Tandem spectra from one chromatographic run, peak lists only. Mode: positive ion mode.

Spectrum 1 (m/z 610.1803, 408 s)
149.044 16
167.055 3
221.083 26
225.041 2
239.093 13
266.998 4
281.049 15
285.008 28
299.060 18
344.974 5
355.068 100
400.983 11
415.034 10
418.993 7
425.324 2

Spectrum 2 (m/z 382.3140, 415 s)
103.043 100
155.013 3
175.109 45
256.150 3
269.307 2
283.799 2
294.273 5
312.290 2
319.313 11
322.119 4
323.325 6
324.347 7
327.100 2
337.205 54
338.391 4
346.298 9
347.354 15
348.129 2
350.271 6
352.164 3
364.276 51
365.382 20
366.672 2

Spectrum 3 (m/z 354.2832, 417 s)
103.058 100
175.119 78
267.027 5
285.180 6
291.242 2
309.205 7
336.382 10
337.304 42

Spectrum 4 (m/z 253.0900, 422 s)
59.082 6
120.948 5
127.091 5
137.081 3
151.066 2
153.060 2
169.047 5
171.201 4
175.148 5
176.989 7
179.199 4
193.000 9
195.047 18
197.154 7
207.209 15
209.059 2
210.962 41
212.000 4
217.136 23
221.177 5
225.180 7
235.153 100
236.008 11

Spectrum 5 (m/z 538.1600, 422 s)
147.065 6
149.044 92
150.043 13
151.041 22
167.054 21
184.072 11
221.083 13
223.065 12
225.057 6
239.096 5
281.050 73
282.050 31
283.047 73
299.060 80
300.061 39
301.057 100
341.013 6
343.014 10
344.975 13
345.975 8
346.972 27
359.026 9
361.024 20
415.032 12
416.037 10
417.032 75
433.150 8
505.106 5

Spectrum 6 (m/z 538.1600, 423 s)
281.032 11
281.984 7
283.008 13
465.064 5
493.258 3
505.098 40
520.420 20
521.142 100
521.771 5

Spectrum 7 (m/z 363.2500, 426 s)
85.120 3
99.115 51
127.139 3
148.931 20
195.117 3
221.203 3
233.238 6
246.987 100
251.138 3
256.013 3
263.020 3
265.124 16
267.053 5
274.188 3
280.954 10
287.098 3
289.032 3
299.309 7
300.114 5
301.254 3
303.183 10
318.227 8
319.221 3
321.181 8
327.378 8
331.254 4
345.180 51
346.051 17

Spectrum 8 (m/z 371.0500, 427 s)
111.127 4
129.075 16
146.996 21
149.136 2
194.998 11
241.209 24
259.168 61
259.912 3
281.090 3
283.065 13
295.067 6
311.146 5
313.185 3
325.355 8
326.315 4
328.980 38
329.987 3
352.266 4
353.181 17
355.059 100

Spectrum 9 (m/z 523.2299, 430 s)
155.165 7
184.062 9
377.237 9
387.272 8
393.708 10
399.353 9
401.331 8
419.235 11
425.524 18
438.917 10
440.924 16
442.425 20
447.259 10
449.503 11
451.342 8
457.742 7
459.473 18
460.370 17
462.088 20
463.322 22
465.381 27
478.101 27
486.906 11
490.273 7
504.444 65
505.354 100
506.269 30
514.603 14

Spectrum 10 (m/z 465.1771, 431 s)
259.068 3
331.225 3
377.187 4
387.231 64
409.164 70
433.171 100
434.159 3
446.468 2
447.374 7
448.261 6

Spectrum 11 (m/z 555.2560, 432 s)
447.720 2
466.306 2
479.210 3
481.531 3
489.320 3
492.667 4
495.209 3
497.213 100
498.359 3
499.096 4
509.276 4
510.266 7
519.279 2
536.597 6
537.327 13
538.341 6

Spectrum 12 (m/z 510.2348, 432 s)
184.072 2
313.118 4
321.028 3
331.129 61
353.053 2
369.181 9
377.090 40
387.191 70
409.116 46
433.152 100
447.168 2
465.178 68

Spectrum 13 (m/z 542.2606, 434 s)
91.965 2
97.004 21
101.059 5
104.106 25
117.009 3
124.999 3
133.086 3
149.035 5
167.046 5
184.072 57
189.030 28
197.056 44
241.060 10
245.092 100
301.155 29
377.792 2
382.653 2
391.103 6
401.207 42
419.217 11
447.171 6

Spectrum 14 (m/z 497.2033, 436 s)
196.978 9
301.184 2
401.186 50
409.101 2
419.186 100
419.943 4
441.169 5
447.190 24
452.372 3
465.161 53
478.458 5
479.315 31

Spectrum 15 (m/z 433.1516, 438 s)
147.158 2
215.113 8
223.101 7
226.980 2
244.978 8
271.205 3
279.133 23
321.006 34
321.739 4
322.939 6
335.169 24
370.254 2
377.101 100
377.727 5
387.209 25
388.199 31
415.353 6

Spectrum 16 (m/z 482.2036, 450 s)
154.988 2
195.025 2
283.289 3
294.185 2
350.185 3
352.219 6
379.418 4
385.135 3
401.067 4
405.489 3
408.270 7
419.367 19
420.372 2
422.092 3
424.304 2
437.240 49
438.385 3
446.271 4
464.265 44
465.171 100
466.223 3
473.867 2

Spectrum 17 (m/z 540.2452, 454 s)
127.015 2
179.046 3
181.025 4
195.040 5
209.056 2
283.108 5
313.118 15
369.181 35
383.063 2
439.126 62
495.188 100

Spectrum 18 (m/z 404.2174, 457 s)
97.049 8
109.040 5
111.111 9
113.139 12
137.094 5
169.078 6
177.114 6
185.107 5
195.230 6
203.082 6
207.124 5
211.033 5
239.202 5
275.299 5
281.247 11
297.192 10
299.207 16
305.151 5
307.239 10
323.213 20
330.245 10
341.279 100
351.358 11
359.260 83
372.382 19
373.390 6
386.425 38
387.406 31

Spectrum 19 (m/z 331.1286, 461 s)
83.091 10
101.077 4
175.015 69
176.933 2
181.116 8
227.069 9
231.095 48
253.020 18
255.049 10
270.316 3
271.275 8
275.057 100
275.802 9
286.285 3
301.203 3
313.214 18

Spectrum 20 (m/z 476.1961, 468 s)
221.055 7
295.156 6
369.145 22
413.160 4
431.300 5
443.258 7
457.138 3
458.521 15
459.204 100
459.980 2

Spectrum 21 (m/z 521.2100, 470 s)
123.095 7
193.187 8
219.107 12
283.075 8
337.278 8
341.342 11
369.236 9
384.817 8
400.052 12
437.699 7
441.359 9
445.330 23
447.462 11
450.976 8
458.339 19
460.382 9
463.217 11
465.066 52
465.972 13
473.704 12
474.392 7
476.110 19
476.810 7
477.881 16
503.256 100
504.286 44
505.347 13
512.573 12

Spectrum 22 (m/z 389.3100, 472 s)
85.056 23
144.966 28
145.975 6
191.133 6
192.149 7
209.130 10
210.151 10
227.124 4
228.129 7
311.196 26
312.223 32
326.178 2
329.204 45
330.221 48
331.132 5
332.111 36
333.113 100
333.797 3
344.171 7
357.188 3
371.169 6
372.139 2

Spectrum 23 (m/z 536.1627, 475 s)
147.065 4
149.044 65
167.054 14
184.072 6
221.083 12
223.062 8
225.042 7
239.093 6
281.049 72
283.030 2
299.060 100
326.964 10
341.016 8
344.974 31
355.068 3
359.027 12
415.034 17

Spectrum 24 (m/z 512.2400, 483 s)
133.085 2
184.072 2
331.128 4
332.132 8
333.134 14
371.186 3
378.092 4
379.095 7
387.191 7
388.194 13
389.197 50
410.118 5
411.121 13
433.150 6
434.155 18
435.157 73
466.180 14
467.183 100

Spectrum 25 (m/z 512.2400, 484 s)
449.339 3
466.170 16
467.201 100
494.510 3
495.381 11

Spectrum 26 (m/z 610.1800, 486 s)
149.044 18
167.054 3
221.083 29
225.041 3
239.093 12
266.998 4
281.050 15
285.008 31
299.060 21
344.974 5
355.068 100
400.982 11
415.034 10
418.993 7
425.323 2
489.051 2

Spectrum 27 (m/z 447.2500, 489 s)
141.065 32
149.104 2
273.236 18
289.230 38
307.233 15
311.277 15
342.188 3
343.110 5
384.138 4
389.324 2
391.128 14
393.254 2
401.227 5
402.285 10
429.296 18
430.268 6
431.162 100

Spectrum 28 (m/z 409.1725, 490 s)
97.111 6
113.107 6
122.162 5
151.130 5
199.184 5
219.180 5
225.097 6
245.215 6
287.300 7
293.210 5
317.218 4
323.139 6
327.126 8
331.229 13
346.305 11
349.275 20
350.225 5
351.311 6
352.020 8
353.150 12
361.408 5
364.305 23
373.130 5
377.224 15
389.157 5
391.255 100
392.308 15
401.008 5

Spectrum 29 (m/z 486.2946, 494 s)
100.128 6
179.138 2
185.234 3
291.308 2
295.320 2
315.210 6
346.263 2
381.336 2
386.286 2
387.235 100
389.296 3
395.413 4
423.293 31
425.148 2
426.282 3
428.430 2
441.354 47
450.446 2
468.460 9
469.434 14

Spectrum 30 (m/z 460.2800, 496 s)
101.044 3
123.036 6
181.110 3
199.168 5
212.989 5
281.155 4
330.285 5
339.039 5
341.247 3
355.198 10
365.386 4
379.118 6
381.333 4
386.356 6
387.333 4
397.328 27
400.066 9
401.077 3
402.188 4
403.099 5
405.101 57
405.955 3
415.249 100
418.166 4
428.348 5
442.321 27
443.221 22
452.354 3

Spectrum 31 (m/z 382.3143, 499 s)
103.027 100
108.912 2
119.080 2
175.128 57
194.983 2
252.961 2
301.134 3
319.247 10
322.132 4
323.118 3
337.245 34
346.338 2
350.380 2
351.779 2
363.053 2
364.199 33
365.210 15

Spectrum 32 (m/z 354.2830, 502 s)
103.067 100
175.074 67
266.860 5
309.232 11
336.209 10
337.203 39

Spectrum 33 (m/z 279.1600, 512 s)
123.077 6
135.067 3
137.107 10
149.071 19
151.141 10
153.118 4
161.154 4
165.173 4
167.091 6
173.116 5
177.145 6
179.173 6
181.202 6
187.173 3
191.116 3
195.246 6
196.987 4
204.988 100
205.817 4
209.164 6
219.158 7
221.134 4
223.187 9
237.288 4
243.155 26
251.216 7
261.184 44
262.272 5

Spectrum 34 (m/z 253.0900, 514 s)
83.068 2
95.105 2
100.114 3
109.108 3
111.135 2
123.041 5
125.056 5
135.093 9
137.135 3
139.073 2
141.102 3
157.107 2
165.065 4
167.075 2
168.932 4
179.208 2
181.119 2
183.073 12
193.096 2
195.117 16
197.222 16
207.265 15
210.925 34
212.001 3
217.144 21
225.230 4
235.172 100
236.082 6

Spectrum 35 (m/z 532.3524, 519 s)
319.108 5
375.170 100
431.232 60
487.295 16
532.352 2

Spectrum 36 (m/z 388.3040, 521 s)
85.010 13
102.943 4
137.134 3
144.172 3
144.963 30
163.055 25
191.206 4
209.218 14
225.260 8
230.168 4
241.289 4
263.314 4
264.177 4
267.285 4
283.253 3
285.260 5
286.274 6
303.271 3
307.247 4
311.287 41
325.208 54
328.234 3
329.317 74
332.167 25
343.182 100
370.353 29
371.291 32
372.242 4

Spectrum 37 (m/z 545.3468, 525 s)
183.014 8
299.249 12
306.680 7
337.213 6
339.391 6
341.405 14
374.136 10
404.399 17
429.482 12
430.393 7
431.369 10
446.288 13
447.259 10
461.185 7
463.523 9
464.546 9
469.498 22
482.377 30
485.342 10
487.368 21
498.532 8
499.348 10
500.401 12
514.372 6
517.460 6
525.719 17
527.334 100
528.220 23

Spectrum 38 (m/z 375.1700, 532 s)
263.045 50
319.108 100
375.170 53

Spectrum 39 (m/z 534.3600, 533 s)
266.948 2
324.989 2
375.169 9
376.173 42
377.176 56
431.234 6
432.236 41
433.238 100
460.822 3
462.190 2
488.298 11
489.301 71
519.555 2
534.361 27

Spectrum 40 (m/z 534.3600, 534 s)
432.261 11
433.239 17
487.532 4
488.379 31
489.366 100

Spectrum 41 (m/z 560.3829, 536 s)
123.058 14
161.075 9
279.728 7
283.138 7
309.260 8
313.343 6
341.017 7
355.168 6
366.334 7
388.463 12
430.350 7
463.201 12
465.171 11
479.280 10
483.533 8
486.315 10
487.477 10
497.311 51
504.724 7
511.692 8
515.314 57
525.237 7
531.103 8
537.974 8
542.288 100
543.347 73
544.016 6
551.994 10

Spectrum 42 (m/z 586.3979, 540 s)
233.198 3
267.217 3
295.201 4
375.105 4
389.355 3
391.837 4
400.736 3
431.154 20
467.401 3
487.280 100
488.311 4
493.155 3
505.408 5
523.276 23
524.038 5
526.369 23
527.315 3
530.270 3
541.449 11
543.272 6
545.122 11
554.325 4
563.804 3
568.250 24
569.416 26
577.663 5
578.376 4
586.402 21

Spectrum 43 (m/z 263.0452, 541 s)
101.027 2
121.114 4
125.103 6
135.098 13
139.110 4
142.109 6
147.036 7
161.178 4
163.168 4
177.115 5
179.190 13
181.072 2
184.906 4
187.070 3
188.147 3
193.215 8
195.164 9
203.212 5
204.113 3
204.985 6
218.995 8
221.004 12
221.980 5
227.166 15
235.186 3
244.145 11
245.181 100
246.186 19

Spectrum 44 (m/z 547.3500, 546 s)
277.150 2
325.144 3
341.206 3
362.352 21
369.196 3
405.703 4
431.197 3
432.397 5
442.378 3
447.440 2
448.298 7
455.259 3
466.400 2
470.312 2
473.198 3
484.288 6
487.289 43
488.371 22
489.271 2
491.235 6
502.265 92
503.196 8
512.326 2
515.347 4
529.230 66
530.387 100
531.382 3
532.307 2

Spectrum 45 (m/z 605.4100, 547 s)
265.198 4
267.302 2
546.423 18
547.397 100
587.140 3

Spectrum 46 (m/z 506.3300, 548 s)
97.064 3
267.709 3
294.678 4
319.094 4
353.184 6
374.154 3
376.172 48
377.176 69
392.228 3
421.449 4
432.236 27
433.238 90
461.218 100
489.301 46

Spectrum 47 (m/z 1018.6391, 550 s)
479.350 8
499.274 10
525.347 13
531.360 100
532.501 86
533.478 10
597.480 20
602.314 10
612.668 13
638.701 10
700.561 11
843.658 9
878.542 36
882.330 10
897.808 9
903.584 18
912.998 13
926.823 16
932.711 13
958.664 24
960.147 19
963.270 14
974.837 15
975.725 9
1000.579 20
1001.661 17
1003.704 29
1016.160 12

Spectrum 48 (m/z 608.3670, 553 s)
184.049 8
188.178 6
265.195 9
404.317 8
423.388 15
465.512 7
467.323 6
487.065 7
490.481 7
510.519 19
520.398 7
521.310 9
527.517 6
533.583 9
545.394 19
547.309 9
549.399 10
550.289 18
552.224 6
563.320 63
565.147 8
572.484 11
573.491 7
574.485 6
578.064 6
590.331 62
591.237 100
599.859 8

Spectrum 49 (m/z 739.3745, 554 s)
349.081 11
387.364 12
410.257 16
429.375 14
463.368 8
479.349 11
497.099 9
525.463 10
531.504 9
554.494 32
582.406 20
597.521 10
607.387 15
633.597 20
641.802 44
649.433 9
650.578 11
655.367 18
656.636 14
664.386 24
666.335 9
676.482 38
679.430 30
683.474 12
703.422 39
704.612 19
721.377 100
722.497 61

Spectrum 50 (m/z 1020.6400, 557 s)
323.212 24
486.423 24
514.083 24
518.742 29
533.293 58
550.081 35
572.365 81
659.538 36
679.215 31
758.642 34
813.413 24
830.637 63
863.385 55
880.700 47
921.660 51
923.777 38
931.562 52
933.366 90
934.152 89
947.030 36
976.516 76
984.685 100
990.154 38
992.673 37
996.385 35
1002.193 30
1003.515 61
1005.046 57

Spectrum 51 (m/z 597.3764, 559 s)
255.903 19
299.184 20
311.026 17
355.144 29
398.183 18
407.194 20
437.259 13
456.417 34
474.374 17
476.396 23
477.411 37
478.261 14
482.362 14
491.290 14
496.322 14
521.555 16
523.548 22
534.423 36
541.207 100
551.698 20
552.364 46
553.387 16
554.429 15
561.581 17
565.593 22
567.261 19
579.286 83
580.211 63

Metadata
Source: Mus musculus
Mass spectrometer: LTQ Orbitrap Velos
Study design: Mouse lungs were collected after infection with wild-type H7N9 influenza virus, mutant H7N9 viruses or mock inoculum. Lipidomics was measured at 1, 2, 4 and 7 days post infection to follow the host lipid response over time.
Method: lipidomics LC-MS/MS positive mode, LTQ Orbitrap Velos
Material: lung
Time: 7 days
Project: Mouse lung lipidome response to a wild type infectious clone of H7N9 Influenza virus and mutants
